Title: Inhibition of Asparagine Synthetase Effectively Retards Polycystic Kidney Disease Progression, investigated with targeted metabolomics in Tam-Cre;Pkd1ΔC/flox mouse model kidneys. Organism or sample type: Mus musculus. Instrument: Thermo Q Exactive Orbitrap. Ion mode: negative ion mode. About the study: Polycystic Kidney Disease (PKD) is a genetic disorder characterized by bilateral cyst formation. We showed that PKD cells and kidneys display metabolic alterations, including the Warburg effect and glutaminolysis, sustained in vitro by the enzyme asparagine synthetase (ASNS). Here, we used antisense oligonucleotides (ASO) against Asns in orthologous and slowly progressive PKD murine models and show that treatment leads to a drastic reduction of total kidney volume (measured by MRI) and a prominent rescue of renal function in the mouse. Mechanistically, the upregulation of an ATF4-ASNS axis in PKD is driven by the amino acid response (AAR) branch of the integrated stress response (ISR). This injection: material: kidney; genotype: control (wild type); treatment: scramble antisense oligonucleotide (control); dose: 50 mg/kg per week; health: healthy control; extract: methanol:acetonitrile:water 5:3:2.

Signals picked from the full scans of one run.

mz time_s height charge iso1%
135.042 202 6.1e4 - -
359.296 202 1.4e5 - -
723.512 202 1.2e5 - -
848.446 202 1.2e5 - -
306.196 202 1.0e5 - -
134.897 202 7.7e4 - -
120.032 202 2.2e5 - -
535.413 202 1.9e5 - -
107.923 202 9.7e4 - -
169.051 202 7.2e4 - -
794.548 202 6.1e4 - -
295.264 202 3.6e5 1 21
611.384 202 1.5e5 1 38
547.422 202 6.6e4 - -
366.217 203 1.0e5 - -
287.114 203 9.7e4 - -
378.294 203 6.3e4 - -
625.559 203 6.3e4 - -
221.082 203 7.0e4 - -
117.932 203 1.0e5 - -
397.254 203 9.0e4 - -
133.992 203 6.3e4 - -
143.035 204 7.8e4 - -
429.213 204 6.1e5 1 21
78.919 204 5.3e5 - -
589.336 204 1.9e5 - -
596.348 204 9.4e4 - -
135.971 204 7.1e4 - -
185.118 204 6.2e4 - -
275.054 204 6.7e5 1 12
365.164 204 2.4e5 - -
678.553 204 1.7e5 - -
240.077 204 1.2e5 - -
445.239 204 9.0e4 - -
366.222 204 2.6e5 - -
389.293 204 2.0e5 - -
389.296 204 1.3e5 - -
97.328 204 9.2e4 - -
271.119 204 7.1e4 - -
615.360 204 7.0e4 - -
571.326 204 6.6e4 - -
453.271 205 7.4e4 - -
794.528 205 7.4e4 - -
731.437 205 6.5e4 - -
677.550 205 3.6e5 - -
277.051 205 2.9e5 - -
443.242 205 2.4e5 - -
669.298 205 1.5e5 - -
679.546 205 1.4e5 - -
704.569 205 1.0e5 - -
766.505 205 9.6e4 - -
196.028 205 7.7e4 - -
313.079 205 7.5e4 - -
85.949 205 7.2e4 - -
315.145 205 6.8e4 - -
874.463 205 6.6e4 - -
755.527 205 6.6e4 - -
153.869 206 8.8e4 - -
590.339 206 7.5e4 - -
112.988 206 6.1e4 - -
587.339 206 4.7e5 1 37
299.099 206 4.7e5 - -
770.513 206 1.3e5 - -
816.532 206 7.2e4 - -
127.001 206 7.4e4 - -
93.001 206 7.0e4 - -
80.917 207 4.8e5 - -
106.041 207 4.1e5 - -
83.025 207 4.1e5 - -
377.299 207 1.1e5 - -
446.170 207 1.1e5 - -
331.140 207 6.1e4 - -
134.897 207 1.2e5 - -
213.150 208 7.9e4 - -
80.917 208 4.9e5 - -
423.384 208 6.6e4 - -
132.900 208 3.9e5 - -
137.892 208 3.4e5 - -
614.358 208 1.6e5 - -
138.890 208 9.6e4 - -
585.360 208 6.9e4 - -
97.328 208 6.9e4 - -
820.562 209 9.1e4 1 64
420.153 209 6.1e4 - -
80.917 209 4.8e5 - -
569.329 209 1.7e5 - -
680.550 209 7.9e4 - -
405.278 209 6.7e4 - -
670.300 209 6.6e4 - -
369.301 209 4.0e5 1 26
419.151 209 3.2e5 - -
421.148 209 1.3e5 - -
240.081 209 7.9e4 - -
653.459 210 1.6e5 - -
112.988 210 6.7e4 - -
845.567 210 6.7e4 - -
136.863 210 1.1e5 - -
276.054 210 8.0e4 - -
478.294 210 1.0e5 - -
80.917 211 5.3e5 - -
106.041 211 3.2e5 - -
180.034 211 2.4e5 - -
227.041 211 7.2e4 - -
352.206 211 7.0e4 - -
126.965 211 6.1e5 - -
83.025 211 3.9e5 - -
306.201 211 1.7e5 - -
297.120 212 6.8e4 - -
655.456 212 8.2e4 - -
241.108 212 7.9e4 - -
261.985 212 6.8e4 - -
512.362 212 5.9e5 - -
570.331 212 7.4e4 - -
420.153 212 6.5e4 - -
353.200 212 6.2e4 - -
626.346 213 6.9e4 - -
180.034 213 1.8e5 - -
136.863 214 1.2e5 - -
97.328 214 6.6e4 - -
223.118 215 6.9e4 - -
83.025 216 5.1e5 - -
870.616 216 7.0e4 - -
213.150 216 6.9e4 - -
863.565 216 6.6e4 - -
561.438 216 6.2e4 - -
349.091 216 6.1e4 - -
241.217 216 7.5e4 - -
344.170 216 6.5e4 - -
345.168 216 6.3e4 - -
392.317 216 6.2e4 - -
367.358 217 2.0e5 - -
196.028 217 6.8e4 - -
794.548 217 6.4e4 - -
214.859 217 2.0e5 - -
342.173 217 1.6e5 - -
99.926 218 6.0e5 - -
347.094 218 1.1e5 - -
273.075 218 7.9e4 - -
115.921 218 7.4e4 - -
115.950 218 6.8e4 - -
130.957 218 7.5e4 - -
161.914 218 2.6e5 - -
100.926 218 9.9e4 - -
217.854 218 3.2e5 - -
590.472 218 2.1e5 - -
68.174 218 1.6e5 - -
112.955 218 1.3e5 - -
227.093 218 9.0e4 - -
200.986 218 7.0e4 - -
757.657 219 4.3e5 - -
383.190 219 9.4e4 - -
567.536 219 7.3e5 1 31
329.270 219 3.7e5 1 29
321.238 219 1.9e5 1 28
70.816 219 1.0e5 - -
218.852 219 8.6e4 - -
99.926 219 5.8e5 - -
380.256 219 2.0e5 - -
446.375 219 4.3e5 1 18
342.178 219 3.5e5 - -
401.141 219 1.1e5 - -
319.241 220 6.0e5 1 22
589.469 220 4.4e5 - -
120.032 220 2.1e5 - -
345.282 220 9.9e4 - -
758.660 220 2.8e5 1 26
615.567 220 2.4e5 - -
523.349 220 2.4e5 1 27
70.816 220 1.2e5 - -
591.321 220 1.1e5 - -
654.461 220 9.1e4 - -
649.436 220 6.5e4 - -
160.943 220 1.5e5 - -
513.355 221 1.3e5 - -
760.512 221 6.5e4 - -
87.009 221 5.1e5 - -
789.527 221 8.0e4 - -
839.436 221 6.6e4 - -
101.934 221 6.1e4 - -
156.945 221 6.3e5 - -
83.025 221 4.7e5 - -
201.958 221 2.8e5 - -
136.863 221 1.8e5 - -
107.923 221 1.6e5 - -
112.955 221 1.5e5 - -
114.020 221 1.0e5 - -
78.919 221 5.3e5 - -
389.292 221 1.8e5 - -
160.938 222 3.8e5 - -
366.217 222 1.0e5 - -
445.239 222 9.7e4 - -
441.263 222 6.7e4 - -
592.323 222 6.4e4 - -
585.529 222 6.3e4 - -
88.004 222 7.1e5 - -
344.175 222 1.4e5 - -
80.917 222 5.6e5 - -
194.906 222 1.7e5 - -
119.933 222 1.6e5 - -
223.118 222 8.3e4 - -
199.007 222 6.6e4 - -
126.965 223 6.2e5 - -
534.354 223 6.5e4 - -
99.926 223 5.7e5 - -
97.066 223 1.8e5 - -
639.576 223 1.2e5 - -
287.994 223 7.8e4 - -
95.952 223 6.1e4 - -
100.934 223 4.1e5 - -
159.030 223 8.3e4 - -
297.120 223 6.6e4 - -
297.244 223 6.1e4 - -
222.121 224 1.0e5 - -
117.926 224 8.8e4 - -
536.406 224 7.7e4 - -
181.014 224 6.4e4 - -
418.344 224 1.3e5 - -
474.388 224 1.3e5 - -
215.056 224 1.3e5 - -
243.087 224 9.3e4 - -
185.046 224 9.3e4 - -
229.145 224 8.2e4 - -
132.923 224 8.0e4 - -
80.975 224 7.5e4 - -
451.292 224 7.2e4 - -
87.009 224 6.5e5 - -
287.114 224 1.6e5 - -
227.092 224 1.2e5 - -
898.490 224 1.2e5 1 53
144.924 224 1.2e5 - -
723.479 224 1.0e5 2 71
189.040 224 9.3e4 - -
378.294 224 9.1e4 - -
113.061 224 7.5e4 - -
99.045 224 7.2e4 - -
331.140 224 7.1e4 - -
231.087 224 5.6e5 1 13
159.066 224 4.8e5 1 11
215.092 224 4.3e5 1 14
245.103 224 2.9e5 - -
285.083 224 2.8e5 - -
329.288 224 2.4e5 - -
201.077 224 2.4e5 - -
131.035 224 2.4e5 - -
217.072 224 2.3e5 - -
273.098 224 2.2e5 - -
403.325 224 2.2e5 1 28
207.106 224 2.2e5 - -
121.030 224 2.1e5 - -
187.061 224 1.9e5 - -
140.986 224 1.8e5 - -
389.326 224 1.7e5 - -
273.134 224 1.7e5 - -
203.092 224 1.6e5 - -
579.357 224 1.4e5 1 60
241.072 224 1.4e5 - -
210.044 224 1.3e5 - -
453.271 224 1.2e5 - -
219.087 224 1.1e5 - -
102.020 224 1.1e5 - -
418.300 224 1.1e5 - -
597.368 224 1.0e5 - -
289.129 224 1.0e5 - -
371.138 224 1.0e5 - -
261.098 224 1.0e5 - -
245.067 224 9.9e4 - -
201.040 224 9.7e4 - -
199.061 224 9.6e4 - -
168.034 224 9.6e4 - -
821.566 224 9.3e4 - -
65.015 224 8.5e4 - -
289.093 224 8.2e4 - -
547.422 224 7.8e4 - -
169.087 224 7.2e4 - -
91.004 224 7.0e4 - -
561.438 224 6.1e4 - -
103.004 225 5.2e5 - -
145.051 225 5.2e5 - -
473.385 225 4.3e5 - -
425.185 225 3.1e5 - -
467.287 225 2.8e5 1 20
175.061 225 2.7e5 - -
449.294 225 2.6e5 - -
129.056 225 2.4e5 - -
161.046 225 2.4e5 - -
138.971 225 2.2e5 - -
203.056 225 2.1e5 - -
346.993 225 2.1e5 - -
152.986 225 1.9e5 - -
864.449 225 1.9e5 1 72
72.993 225 1.8e5 - -
213.077 225 1.7e5 - -
702.597 225 1.7e5 - -
101.024 225 1.6e5 - -
852.576 225 1.5e5 - -
189.077 225 1.5e5 - -
594.376 225 1.4e5 - -
143.071 225 1.4e5 - -
257.103 225 1.4e5 - -
563.417 225 1.4e5 - -
838.433 225 1.3e5 - -
229.072 225 1.3e5 - -
243.124 225 1.3e5 - -
73.030 225 1.3e5 - -
725.493 225 1.2e5 - -
133.051 225 1.2e5 - -
259.082 225 1.2e5 - -
301.129 225 1.1e5 - -
247.082 225 1.1e5 - -
271.119 225 1.1e5 - -
145.087 225 1.0e5 - -
611.384 225 9.6e4 - -
287.150 225 9.1e4 - -
317.124 225 9.0e4 - -
900.505 225 8.6e4 1 59
257.139 225 8.3e4 - -
85.030 225 8.0e4 - -
113.024 225 7.9e4 - -
97.328 225 7.7e4 - -
169.051 225 7.3e4 - -
125.899 225 7.3e4 - -
688.582 225 6.9e4 - -
341.197 225 6.8e4 - -
245.139 225 6.8e4 - -
465.307 225 6.7e4 - -
146.046 225 6.7e4 - -
331.176 225 6.4e4 - -
161.100 225 6.3e4 - -
746.513 225 6.3e5 - -
834.529 225 5.9e5 1 57
128.035 225 5.6e5 - -
782.498 225 5.6e5 1 43
874.491 225 4.9e5 1 63
762.508 225 4.6e5 1 38
722.513 225 4.3e5 1 47
786.529 225 4.1e5 1 39
788.545 225 3.3e5 1 49
259.119 225 2.5e5 - -
902.523 225 2.3e5 1 51
926.522 225 2.1e5 1 72
389.293 225 1.9e5 - -
103.040 225 1.8e5 - -
885.550 225 1.8e5 1 47
617.482 225 1.6e5 1 48
806.497 225 1.6e5 - -
419.320 225 1.6e5 - -
838.560 225 1.5e5 1 32
863.565 225 1.5e5 1 45
116.035 225 1.5e5 - -
837.549 225 1.4e5 - -
171.066 225 1.4e5 - -
229.108 225 1.4e5 - -
87.463 225 1.3e5 - -
241.108 225 1.3e5 - -
808.514 225 1.3e5 1 67
185.082 225 1.2e5 - -
237.098 225 1.2e5 - -
127.040 225 1.0e5 - -
761.534 225 9.4e4 - -
303.109 225 9.1e4 - -
131.071 225 8.7e4 - -
315.145 225 8.4e4 - -
233.103 225 8.0e4 - -
132.030 225 7.7e4 - -
417.322 225 7.3e4 - -
99.009 225 7.2e4 - -
347.135 225 6.7e4 - -
315.109 225 6.6e4 - -
285.134 225 6.6e4 - -
205.072 225 6.2e4 - -
826.560 225 5.7e5 1 39
772.529 225 5.6e5 - -
75.009 225 3.0e5 - -
115.040 225 2.5e5 - -
760.492 225 2.2e5 1 38
173.082 225 2.0e5 - -
792.576 225 1.9e5 1 34
84.948 225 1.8e5 - -
770.513 225 1.7e5 1 54
874.560 225 1.3e5 1 46
217.108 225 1.2e5 - -
820.564 225 1.2e5 - -
786.507 225 1.0e5 1 49
124.007 225 1.0e5 - -
82.057 225 1.0e5 - -
760.513 225 9.6e4 - -
819.551 225 9.5e4 - -
90.059 225 9.3e4 - -
275.114 225 9.2e4 - -
210.008 225 9.1e4 - -
742.538 225 8.2e4 1 75
85.059 225 7.8e4 - -
175.933 225 7.7e4 - -
403.289 225 7.6e4 - -
173.118 225 7.1e4 - -
750.545 225 6.7e4 - -
341.109 225 6.2e4 - -
828.576 225 3.6e5 1 48
792.532 225 3.6e5 1 59
377.290 225 3.3e5 - -
